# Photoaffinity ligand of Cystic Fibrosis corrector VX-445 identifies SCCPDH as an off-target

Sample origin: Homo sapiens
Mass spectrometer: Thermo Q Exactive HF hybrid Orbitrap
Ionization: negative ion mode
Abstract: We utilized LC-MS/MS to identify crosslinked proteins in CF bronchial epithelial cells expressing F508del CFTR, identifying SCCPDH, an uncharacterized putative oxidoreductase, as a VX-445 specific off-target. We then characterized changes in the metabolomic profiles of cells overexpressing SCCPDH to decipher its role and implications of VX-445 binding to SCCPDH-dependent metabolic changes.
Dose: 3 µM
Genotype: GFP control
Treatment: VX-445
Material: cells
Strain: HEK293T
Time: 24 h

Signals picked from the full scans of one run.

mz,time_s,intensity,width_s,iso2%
268.963,300,8.0e4,7,-
115.003,300,5.7e4,6,-
349.089,300,4.8e4,4,-
220.988,300,4.5e4,6,-
188.981,301,4.1e4,7,-
393.053,301,6.0e4,6,-
273.966,301,5.5e4,6,-
568.101,301,5.5e4,4,-
174.050,302,2.5e4,5,-
242.028,302,6.9e4,8,-
139.050,302,2.8e4,7,-
415.035,302,2.2e4,12,-
264.010,303,7.8e4,8,-
174.037,304,3.5e4,1,-
259.018,304,2.4e4,9,-
331.998,304,2.3e4,15,-
243.062,305,6.4e4,5,-
325.065,306,2.9e4,3,-
160.841,306,9.1e4,7,-
162.838,306,8.9e4,7,-
347.047,307,4.2e4,6,-
227.960,307,3.4e4,5,-
136.862,307,6.3e4,14,-
164.835,307,3.0e4,8,-
280.104,307,5.6e4,4,-
247.994,307,2.6e4,6,-
257.078,308,5.3e4,3,-
253.908,308,4.3e4,5,-
430.084,308,3.2e4,3,-
213.013,308,8.9e4,6,-
308.099,308,8.2e4,6,-
255.905,308,2.6e4,5,-
196.022,308,1.8e5,7,-
185.993,309,6.1e4,6,-
240.049,309,2.2e4,7,-
104.025,311,2.2e4,51,-
116.928,312,8.4e4,14,-
174.955,312,2.5e4,17,-
146.965,313,3.9e4,6,-
276.018,314,5.3e4,6,-
102.957,314,2.8e4,7,-
157.011,314,2.6e4,8,-
180.973,314,2.4e4,7,-
215.033,314,1.9e5,6,32
151.060,314,1.1e5,7,-
187.037,314,5.9e4,12,-
119.034,314,2.2e4,7,-
282.084,314,1.6e5,5,-
198.074,314,8.0e4,5,-
197.066,314,6.9e4,15,-
242.052,314,4.0e4,6,-
350.072,314,4.0e4,4,-
248.960,314,2.2e4,6,-
204.004,316,2.9e4,2,-
231.023,316,7.5e4,2,-
293.049,316,2.7e4,7,-
214.033,316,1.4e5,3,-
326.109,316,1.2e5,2,-
116.034,316,8.2e4,3,-
98.025,316,7.1e4,3,-
315.081,316,6.2e4,2,-
74.025,316,4.3e4,3,-
104.035,316,2.4e4,3,-
128.959,317,1.9e5,1,-
367.136,317,3.1e4,2,-
269.088,317,4.2e4,2,-
179.056,317,1.2e5,6,-
331.055,317,3.5e4,2,-
107.025,317,3.2e4,47,-
225.061,317,3.1e4,7,-
381.956,317,2.5e4,2,-
465.918,317,2.5e4,2,-
310.151,317,2.3e4,2,-
214.048,318,3.2e4,3,-
208.072,318,2.2e4,7,-
230.007,318,1.1e5,3,-
481.892,318,4.1e4,3,-
397.930,318,4.1e4,3,-
266.088,318,2.2e4,3,-
565.853,319,3.6e4,2,-
649.815,319,2.6e4,2,-
700.717,319,2.5e4,4,-
888.113,322,2.3e4,7,-
1012.057,323,4.6e4,7,-
927.096,323,2.6e4,6,-
384.840,323,8.2e4,5,-
887.115,323,5.0e4,7,-
213.924,323,3.8e4,5,-
299.884,323,3.1e4,6,-
762.669,323,3.1e4,2,-
972.075,323,2.9e4,5,-
970.574,324,2.2e5,8,-
468.801,324,8.9e4,5,-
759.173,324,3.3e4,6,-
758.672,324,1.4e5,8,-
804.649,324,8.5e4,7,-
300.878,324,5.2e4,4,-
1014.553,324,2.9e4,6,-
718.192,324,2.6e4,4,-
759.671,324,2.1e5,7,-
968.575,324,1.9e5,8,-
927.594,324,1.9e5,7,42
842.633,324,1.4e5,8,-
1010.556,324,7.9e4,7,-
885.116,324,4.4e4,6,-
760.172,324,4.3e4,8,-
969.077,324,2.8e4,4,-
1011.555,324,1.2e5,7,47
926.595,324,1.2e5,7,-
886.115,324,7.3e4,7,-
928.096,324,6.5e4,3,37
761.669,324,5.6e4,6,-
844.134,324,5.5e4,7,51
675.709,324,4.8e4,6,-
843.135,324,4.1e4,6,-
674.710,324,3.9e4,5,-
717.192,324,2.7e4,8,-
74.222,324,2.3e4,4,-
214.919,325,1.6e5,5,-
552.763,325,8.5e4,6,-
802.153,325,5.0e4,8,-
636.724,325,8.2e4,5,-
970.077,325,4.6e4,7,-
551.768,325,4.5e4,4,-
801.154,325,4.4e4,7,-
761.172,325,3.3e4,5,-
1011.058,325,2.4e4,6,-
969.575,325,1.6e5,7,-
760.670,325,1.0e5,8,-
720.687,325,9.3e4,5,-
845.631,325,7.1e4,7,-
1014.055,325,2.4e4,7,-
635.730,326,3.4e4,6,-
971.574,326,8.1e4,7,-
803.153,326,4.3e4,6,-
148.043,327,1.1e5,1,-
112.985,328,1.8e5,5,-
878.626,328,2.3e4,6,-
835.646,328,3.1e4,4,-
834.647,328,2.3e4,3,-
877.627,328,2.4e4,4,-
919.608,329,2.2e4,4,55
793.665,329,2.7e4,4,33
232.005,329,9.1e4,6,-
700.717,330,3.8e4,4,49
868.641,330,2.2e4,5,-
616.755,330,4.4e4,5,-
784.679,330,3.0e4,4,69
399.928,330,2.7e4,5,-
483.890,331,2.5e4,4,-
532.793,331,6.0e4,5,41
333.092,331,3.5e4,4,-
289.102,331,8.7e4,4,-
364.870,332,6.7e4,6,-
196.947,332,2.9e4,6,-
448.831,332,5.8e4,5,-
216.031,332,3.4e4,5,-
516.819,332,2.1e4,4,-
152.986,332,4.6e4,4,-
280.908,333,6.0e4,6,-
432.857,334,2.2e4,4,-
167.020,334,8.8e4,4,-
264.934,334,2.8e4,4,-
348.896,334,3.1e4,4,-
174.955,335,2.7e4,7,-
179.056,335,1.7e5,6,-
208.072,335,2.5e4,8,-
157.011,335,2.4e4,4,-
269.088,335,9.1e4,2,-
119.034,336,2.9e4,4,-
341.039,336,2.3e4,3,-
266.088,336,2.4e4,5,-
299.121,336,2.3e4,3,-
310.114,336,2.2e4,2,-
128.035,336,5.9e4,7,-
187.072,336,1.4e5,4,-
217.083,336,4.1e4,4,-
187.108,337,5.2e4,4,-
105.019,337,2.6e4,4,-
423.007,337,2.3e4,33,-
246.062,337,6.0e4,4,-
173.056,337,5.6e4,4,-
175.035,337,2.6e4,4,-
218.988,337,2.2e4,110,-
555.484,337,7.1e4,3,-
203.067,337,6.6e4,4,-
147.029,337,2.9e4,5,-
317.099,337,2.6e4,4,-
391.001,337,2.2e4,35,-
245.078,337,2.2e4,4,-
136.862,337,2.1e4,7,-
206.103,338,1.3e5,4,-
385.322,338,8.1e4,3,-
220.988,338,5.2e4,4,-
146.082,338,4.7e4,4,-
214.153,338,2.3e4,4,-
285.073,338,2.1e5,4,-
132.029,338,6.9e4,4,-
473.245,338,6.6e4,4,-
173.008,338,5.8e4,3,-
243.062,338,4.9e4,3,-
259.130,338,3.4e4,4,-
198.991,338,2.8e4,3,-
233.078,338,2.1e4,4,-
302.099,338,1.9e5,4,-
154.965,338,6.2e4,3,-
275.089,338,5.7e4,4,-
235.003,338,5.1e4,4,-
217.013,338,4.4e4,4,-
176.998,338,2.9e4,24,-
94.981,338,2.8e4,4,-
247.039,338,2.7e4,5,-
660.387,338,2.3e4,3,-
138.970,339,4.7e4,4,-
101.024,339,4.2e4,5,-
289.068,339,3.5e4,4,-
96.960,339,3.2e4,4,-
92.996,339,9.4e4,22,-
490.224,339,9.0e4,4,-
185.006,339,7.7e4,4,-
378.098,339,5.1e4,4,-
197.149,339,3.2e4,4,-
368.999,339,2.1e4,29,-
116.928,339,6.2e4,7,-
187.941,339,2.9e4,5,-
191.019,339,2.5e4,3,-
106.040,339,2.2e5,1,-
167.015,339,3.0e4,4,-
83.025,339,2.5e4,1,-
78.959,339,2.2e4,20,-
202.997,340,2.0e5,3,-
240.051,340,4.3e4,4,-
267.010,340,2.8e4,5,-
110.024,340,2.5e4,4,-
325.065,340,3.3e4,6,-
256.059,340,2.9e4,5,-
100.933,340,6.1e4,5,-
323.013,340,3.3e4,30,-
283.147,340,2.7e4,6,-
231.931,340,1.1e5,5,-
188.981,340,1.0e5,3,-
317.007,340,2.3e4,6,-
512.206,340,2.3e4,4,-
116.928,341,1.1e5,17,-
304.079,341,5.1e4,4,-
170.987,341,3.6e4,29,-
82.954,341,3.1e4,2,-
194.988,341,2.3e4,27,-
192.989,341,2.1e4,27,-
342.044,341,8.9e4,4,-
349.013,341,2.1e4,7,-
144.991,341,3.6e4,27,-
358.018,341,3.0e4,5,-
130.992,341,2.7e4,28,-
96.970,341,5.8e4,21,-
259.001,341,3.5e4,28,-
291.007,342,3.7e4,29,-
225.061,345,7.1e4,16,-
161.045,345,2.4e4,18,-
71.014,345,3.8e4,13,-
289.102,346,3.2e4,5,-
179.056,346,2.1e5,19,-
215.033,346,1.7e5,16,-
136.862,346,3.5e4,15,-
102.957,346,3.3e4,16,-
293.049,346,2.9e4,15,-
132.867,346,1.3e5,15,-
269.088,347,5.6e4,14,-
146.938,347,2.9e4,17,-
217.030,348,5.8e4,16,-
134.864,349,7.2e4,15,-
242.052,349,2.8e4,16,-
174.956,350,4.0e4,16,-
134.865,351,4.2e4,17,-
270.052,351,2.2e4,10,-
319.002,351,2.2e4,29,-
241.010,352,3.3e4,26,-
84.009,352,2.5e4,21,-
146.987,353,2.2e4,26,-
91.030,354,2.3e4,2,-
226.995,354,2.6e4,27,-
383.015,354,2.1e4,28,-
332.016,354,2.4e4,6,-
264.028,355,3.5e4,5,-
152.996,355,2.4e4,29,-
399.096,355,3.5e4,3,-
341.004,355,3.3e4,33,-
146.965,355,4.0e4,9,-
209.004,355,2.5e4,27,-
383.123,356,2.2e5,3,-
373.010,356,3.1e4,31,-
308.998,356,2.8e4,30,-
360.130,356,4.7e4,4,-
273.017,356,2.9e4,26,-
355.020,356,2.7e4,31,-
265.044,356,3.8e4,4,-
451.110,356,3.5e4,5,-
238.025,356,3.3e4,5,-
405.104,356,2.8e4,4,-
172.957,357,3.0e4,6,-
519.098,357,2.7e4,4,-
587.086,357,2.4e4,3,-
208.072,357,2.2e4,21,-
316.041,357,1.3e5,6,-
129.975,357,4.6e4,5,-
157.011,357,3.7e4,5,-
384.029,358,1.3e5,3,-
338.024,358,2.4e4,3,-
452.017,358,9.2e4,3,-
520.004,358,7.1e4,3,-
396.072,358,2.6e4,5,-
406.011,358,2.4e4,3,-
464.059,358,2.4e4,5,-
192.109,358,1.1e5,4,-
184.059,358,8.0e4,4,-
587.992,358,5.3e4,3,-
655.980,358,5.0e4,3,-
523.996,358,2.2e4,5,-
532.047,359,3.0e4,4,-
328.084,359,2.3e4,5,-
659.973,359,2.2e4,4,-
591.985,359,2.5e4,4,-
723.968,359,4.4e4,3,-
600.035,359,3.2e4,4,-
124.121,360,2.1e5,10,-
116.071,360,1.4e5,13,-
668.023,360,3.1e4,4,-
803.998,360,2.6e4,3,-
736.010,360,3.2e4,3,-
791.955,360,2.3e4,3,-
760.410,360,2.1e4,3,-
798.430,360,3.4e4,3,-
730.443,360,2.9e4,4,-
794.404,360,2.7e4,4,-
696.448,360,2.5e4,5,-
832.424,361,3.2e4,3,-
866.418,361,3.0e4,3,-
900.411,361,2.9e4,4,-
1002.393,361,2.1e4,3,-
764.436,361,3.5e4,3,-
862.389,362,2.2e4,12,-
114.989,365,1.5e5,3,-
963.333,365,3.6e4,9,-
963.366,366,8.0e4,9,-
997.861,366,3.8e4,5,-
453.926,366,1.0e5,9,-
1031.353,366,5.2e4,8,-
386.006,366,4.8e4,7,-
929.874,366,3.4e4,9,-
1031.320,366,2.9e4,5,-
385.939,366,9.6e4,8,-
759.403,366,9.5e4,9,-
521.914,366,8.7e4,10,-
827.893,366,4.5e4,7,-
963.867,366,3.9e4,5,-
968.342,366,3.4e4,9,-
657.421,366,3.2e4,8,-
832.869,366,2.7e4,2,-
1019.845,366,2.4e4,5,-
658.891,366,2.3e4,7,-
894.843,366,1.6e5,9,-
962.831,366,1.3e5,8,-
861.385,366,1.1e5,9,-
725.877,366,6.5e4,10,-
318.952,366,4.5e4,7,-
657.388,366,4.1e4,9,-
861.887,366,3.8e4,7,-
951.499,366,3.1e4,2,-
826.856,367,2.0e5,9,-
996.825,367,1.6e5,8,-
827.391,367,9.9e4,9,-
997.894,367,4.5e4,9,-
895.880,367,3.9e4,6,-
1031.888,367,2.2e4,5,-
928.837,367,1.8e5,10,-
657.889,367,8.3e4,11,-
793.364,367,8.2e4,6,-
725.945,367,7.9e4,11,-
861.352,367,6.6e4,8,-
1019.487,367,4.0e4,4,-
691.883,367,3.5e4,7,-
318.018,367,2.8e4,7,-
998.362,367,2.7e4,2,-
974.496,367,2.3e4,6,-
114.989,367,1.6e5,3,-
861.920,367,7.9e4,9,-
759.370,367,7.0e4,7,-
691.415,367,6.0e4,9,-
1042.841,367,3.1e4,1,-
1031.855,367,3.0e4,5,-
182.043,367,8.2e4,8,-
827.358,367,6.9e4,6,-
929.339,367,5.2e4,6,-
974.162,367,4.0e4,3,-
793.899,367,3.8e4,8,-
250.965,367,3.2e4,7,-
758.868,368,2.1e5,9,-
793.397,368,1.3e5,9,-
589.902,368,8.2e4,11,-
691.382,368,5.7e4,11,-
